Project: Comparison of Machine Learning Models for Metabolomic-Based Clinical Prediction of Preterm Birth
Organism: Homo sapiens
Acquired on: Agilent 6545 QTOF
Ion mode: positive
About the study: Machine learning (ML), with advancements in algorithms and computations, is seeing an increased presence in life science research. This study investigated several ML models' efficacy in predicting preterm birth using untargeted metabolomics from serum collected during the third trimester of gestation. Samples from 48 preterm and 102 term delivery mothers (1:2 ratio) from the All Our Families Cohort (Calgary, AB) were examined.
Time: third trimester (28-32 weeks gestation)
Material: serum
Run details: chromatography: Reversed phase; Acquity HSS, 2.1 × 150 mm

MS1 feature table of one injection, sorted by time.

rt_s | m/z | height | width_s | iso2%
394 | 432.256 | 2.0e3 | 5 | -
394 | 463.270 | 8.5e2 | 8 | -
395 | 294.167 | 1.3e3 | 3 | -
395 | 291.120 | 7.9e2 | 4 | -
395 | 516.373 | 5.2e2 | 11 | -
395 | 227.104 | 1.3e3 | 3 | -
395 | 522.332 | 1.0e3 | 10 | -
395 | 219.099 | 7.9e2 | 5 | -
396 | 121.088 | 1.4e3 | 4 | -
396 | 347.159 | 1.1e3 | 3 | -
396 | 267.120 | 9.0e2 | 6 | -
396 | 122.096 | 8.6e2 | 6 | -
396 | 485.281 | 6.5e2 | 9 | -
396 | 263.125 | 2.2e3 | 6 | -
396 | 144.138 | 2.0e3 | 3 | -
396 | 236.162 | 5.8e2 | 5 | -
397 | 295.151 | 2.7e3 | 4 | -
397 | 387.235 | 2.3e3 | 6 | -
397 | 305.134 | 9.4e2 | 7 | -
397 | 211.133 | 5.4e2 | 4 | -
397 | 261.169 | 1.2e3 | 4 | -
397 | 170.575 | 9.5e2 | 4 | -
397 | 560.399 | 6.7e2 | 9 | -
397 | 208.133 | 5.8e2 | 4 | -
398 | 287.183 | 9.2e2 | 4 | -
398 | 243.158 | 1.5e3 | 4 | -
398 | 285.164 | 9.4e2 | 5 | -
398 | 263.161 | 3.5e3 | 3 | -
398 | 331.209 | 1.9e3 | 7 | -
398 | 214.143 | 7.0e2 | 4 | -
399 | 156.138 | 7.4e2 | 4 | -
399 | 132.004 | 1.4e3 | 90 | -
400 | 369.142 | 1.2e3 | 4 | -
400 | 401.168 | 3.0e3 | 3 | -
401 | 142.562 | 1.5e3 | 4 | -
401 | 604.424 | 6.3e2 | 8 | -
401 | 109.101 | 2.3e3 | 3 | -
401 | 227.125 | 1.5e3 | 4 | -
401 | 289.096 | 1.1e3 | 3 | -
401 | 311.146 | 9.6e2 | 9 | -
401 | 131.001 | 6.3e2 | 4 | -
401 | 183.101 | 9.4e2 | 15 | -
401 | 257.136 | 5.4e2 | 7 | -
402 | 170.154 | 7.2e2 | 4 | -
403 | 648.451 | 5.6e2 | 10 | -
404 | 375.234 | 2.3e3 | 5 | -
404 | 360.211 | 1.8e3 | 10 | -
404 | 271.115 | 2.4e3 | 5 | -
404 | 122.964 | 9.9e2 | 88 | -
405 | 382.726 | 9.1e2 | 10 | -
405 | 697.433 | 2.2e3 | 9 | -
405 | 347.159 | 9.0e2 | 3 | -
405 | 81.520 | 8.5e2 | 79 | -
405 | 208.133 | 5.8e2 | 4 | -
405 | 535.307 | 5.4e2 | 13 | -
405 | 238.145 | 5.4e2 | 6 | -
405 | 741.459 | 1.3e3 | 9 | -
405 | 301.162 | 8.0e2 | 6 | -
405 | 356.279 | 6.9e2 | 3 | -
406 | 253.177 | 5.4e2 | 6 | -
406 | 253.141 | 1.3e3 | 5 | -
407 | 297.130 | 1.4e3 | 4 | -
407 | 269.172 | 1.2e3 | 4 | -
407 | 261.109 | 7.8e2 | 4 | -
407 | 237.146 | 2.9e3 | 5 | -
407 | 382.224 | 2.6e3 | 8 | -
407 | 177.089 | 9.9e2 | 4 | -
407 | 274.182 | 6.5e2 | 3 | -
407 | 379.746 | 5.9e2 | 6 | -
408 | 226.974 | 1.8e3 | 4 | -
408 | 404.739 | 9.9e2 | 9 | -
408 | 257.172 | 7.8e2 | 5 | -
408 | 579.333 | 6.2e2 | 9 | -
408 | 334.237 | 3.6e3 | 3 | -
408 | 237.109 | 1.8e3 | 6 | -
408 | 785.484 | 7.2e2 | 8 | -
408 | 356.218 | 7.8e2 | 3 | -
409 | 193.120 | 1.6e3 | 4 | -
409 | 419.260 | 1.4e3 | 7 | -
409 | 623.360 | 5.5e2 | 10 | -
409 | 123.081 | 7.0e2 | 14 | -
409 | 345.188 | 6.9e2 | 5 | -
409 | 667.385 | 5.6e2 | 8 | -
409 | 178.123 | 5.3e2 | 4 | -
410 | 404.237 | 2.7e3 | 9 | -
410 | 423.773 | 7.0e2 | 9 | -
410 | 210.146 | 3.2e3 | 4 | -
410 | 188.165 | 1.4e3 | 4 | -
410 | 401.760 | 7.5e2 | 9 | -
410 | 406.219 | 5.7e2 | 9 | -
411 | 426.250 | 2.1e3 | 9 | -
411 | 585.269 | 1.6e3 | 3 | -
411 | 448.765 | 1.0e3 | 6 | -
411 | 292.190 | 6.1e2 | 6 | -
411 | 247.153 | 5.8e2 | 3 | -
412 | 219.174 | 1.2e3 | 7 | -
412 | 463.286 | 8.6e2 | 7 | -
412 | 113.963 | 2.1e3 | 165 | -
412 | 277.141 | 9.5e2 | 8 | -
412 | 467.799 | 6.3e2 | 8 | -
412 | 448.264 | 1.8e3 | 9 | -
412 | 347.159 | 1.0e3 | 4 | -
412 | 777.691 | 5.2e2 | 3 | -
413 | 470.277 | 1.3e3 | 9 | -
413 | 389.213 | 1.0e3 | 9 | -
413 | 445.785 | 6.6e2 | 9 | -
413 | 369.141 | 1.8e3 | 4 | -
414 | 447.271 | 6.1e2 | 4 | -
414 | 231.178 | 5.5e2 | 4 | -
414 | 121.101 | 5.2e2 | 12 | -
415 | 492.290 | 1.0e3 | 9 | -
415 | 267.157 | 8.3e2 | 10 | -
415 | 271.151 | 1.8e3 | 4 | -
415 | 259.054 | 1.5e3 | 3 | -
415 | 203.128 | 1.2e3 | 3 | -
415 | 153.091 | 1.0e3 | 4 | -
415 | 137.096 | 8.5e2 | 7 | -
415 | 514.303 | 6.7e2 | 9 | -
415 | 323.146 | 6.4e2 | 11 | -
415 | 135.080 | 5.6e2 | 4 | -
415 | 167.065 | 5.4e2 | 5 | -
415 | 230.175 | 3.8e3 | 5 | -
415 | 125.096 | 2.3e3 | 4 | -
415 | 301.198 | 2.2e3 | 5 | -
415 | 157.122 | 2.1e3 | 3 | -
415 | 132.549 | 1.9e3 | 4 | -
415 | 443.194 | 1.6e3 | 2 | -
415 | 112.036 | 7.7e2 | 4 | -
415 | 109.101 | 7.0e2 | 3 | -
415 | 411.227 | 5.8e2 | 9 | -
415 | 202.120 | 5.8e2 | 4 | -
415 | 355.172 | 5.7e2 | 5 | -
416 | 222.102 | 2.8e3 | 3 | -
416 | 298.073 | 1.2e3 | 3 | -
416 | 302.044 | 9.2e2 | 4 | -
416 | 149.540 | 8.9e2 | 4 | -
416 | 107.085 | 7.7e2 | 4 | -
416 | 226.180 | 2.3e3 | 4 | -
416 | 282.101 | 1.1e3 | 4 | -
416 | 142.056 | 1.1e3 | 4 | -
416 | 281.135 | 5.3e2 | 10 | -
416 | 244.190 | 1.9e3 | 4 | -
416 | 337.161 | 8.8e2 | 8 | -
416 | 212.020 | 8.4e2 | 3 | -
416 | 287.080 | 6.6e2 | 4 | -
417 | 249.146 | 1.7e3 | 23 | -
417 | 241.119 | 1.5e3 | 4 | -
417 | 433.240 | 8.8e2 | 8 | -
417 | 223.094 | 6.9e2 | 3 | -
418 | 279.039 | 1.7e3 | 4 | -
418 | 158.154 | 1.0e3 | 4 | -
418 | 423.198 | 1.1e3 | 4 | -
418 | 251.162 | 8.5e2 | 16 | -
418 | 355.208 | 8.6e2 | 4 | -
418 | 536.315 | 5.2e2 | 9 | -
419 | 193.120 | 8.6e2 | 7 | -
419 | 256.130 | 7.8e2 | 4 | -
419 | 313.161 | 1.4e3 | 4 | -
419 | 328.247 | 1.2e3 | 3 | -
419 | 316.247 | 7.1e2 | 4 | -
420 | 265.104 | 1.3e3 | 4 | -
421 | 151.148 | 6.0e2 | 5 | -
421 | 195.099 | 5.6e2 | 3 | -
421 | 237.109 | 1.8e3 | 4 | -
421 | 101.949 | 7.2e2 | 78 | -
421 | 209.151 | 1.1e3 | 5 | -
422 | 125.986 | 2.6e3 | 87 | -
422 | 253.141 | 1.8e3 | 5 | -
422 | 84.959 | 1.2e3 | 87 | -
422 | 169.086 | 5.5e2 | 17 | -
423 | 283.151 | 1.3e3 | 5 | -
423 | 233.114 | 1.5e3 | 9 | -
423 | 265.141 | 1.0e3 | 13 | -
423 | 186.149 | 8.4e2 | 3 | -
423 | 259.130 | 6.2e2 | 7 | -
423 | 337.197 | 5.2e2 | 4 | -
423 | 313.197 | 1.3e3 | 4 | -
423 | 442.336 | 7.6e2 | 7 | -
424 | 61.007 | 8.0e2 | 89 | -
424 | 90.008 | 6.2e2 | 23 | -
424 | 142.976 | 5.9e2 | 65 | -
424 | 147.031 | 7.2e2 | 88 | -
424 | 160.957 | 5.4e2 | 59 | -
424 | 292.152 | 1.0e3 | 4 | -
424 | 292.190 | 6.0e2 | 4 | -
425 | 491.316 | 1.2e3 | 9 | -
425 | 236.162 | 1.1e3 | 9 | -
425 | 381.187 | 6.0e2 | 8 | -
425 | 579.370 | 2.7e3 | 9 | -
425 | 535.344 | 1.8e3 | 10 | -
425 | 186.956 | 7.6e2 | 58 | -
426 | 624.399 | 8.2e2 | 11 | -
426 | 96.960 | 6.9e2 | 77 | -
426 | 291.120 | 6.4e2 | 6 | -
426 | 279.156 | 3.2e3 | 4 | -
426 | 253.104 | 1.7e3 | 4 | -
426 | 251.125 | 1.1e3 | 5 | -
426 | 166.075 | 5.3e2 | 5 | -
426 | 191.164 | 8.2e2 | 4 | -
427 | 285.203 | 9.1e2 | 3 | -
